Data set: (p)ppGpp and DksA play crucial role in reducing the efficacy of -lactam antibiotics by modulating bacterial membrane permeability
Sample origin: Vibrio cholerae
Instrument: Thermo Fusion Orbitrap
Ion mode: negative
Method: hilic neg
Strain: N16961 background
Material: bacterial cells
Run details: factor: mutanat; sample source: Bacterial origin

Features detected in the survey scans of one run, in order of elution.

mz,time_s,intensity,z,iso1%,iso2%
442.8257,527,8.2e3,-,-,-
257.2399,527,5.7e3,-,-,-
162.9398,527,5.1e3,-,-,-
178.8404,529,1.2e4,-,-,-
352.9971,529,5.4e3,-,-,-
608.8373,531,4.8e3,-,-,-
406.9494,531,4.8e3,-,-,-
228.8481,533,9.6e3,-,-,-
486.8155,533,7.1e3,-,-,-
213.1860,533,6.4e3,-,-,-
143.9784,533,5.2e3,-,-,-
362.9379,533,5.0e3,-,-,-
462.7710,533,4.8e3,-,-,-
227.9830,533,4.7e3,-,-,-
128.0352,534,1.7e4,-,-,-
330.8797,534,9.0e3,-,-,-
246.8717,534,6.9e3,-,-,-
584.7926,534,6.4e3,-,-,-
298.8806,534,4.6e3,-,-,-
180.8399,536,8.9e3,-,-,-
164.0208,536,5.8e3,-,-,-
224.7905,536,4.8e3,-,-,-
89.0242,538,5.5e4,-,-,-
282.2521,538,1.1e4,-,-,-
588.7510,538,5.2e3,-,-,-
141.0556,538,5.1e3,-,-,-
115.0399,540,3.7e4,-,-,-
550.8136,540,7.8e3,-,-,-
526.7689,545,7.9e3,-,-,-
135.0310,545,7.1e3,-,-,-
108.0211,547,6.1e3,-,-,-
173.0818,547,5.2e3,-,-,-
484.8418,547,4.9e3,-,-,-
272.8381,549,6.5e3,-,-,-
338.8852,549,4.9e3,-,-,-
123.0198,550,4.7e3,-,-,-
510.8600,552,5.3e3,-,-,-
211.1340,552,4.6e3,-,-,-
96.9599,554,5.1e3,-,-,-
94.0297,556,5.0e3,-,-,-
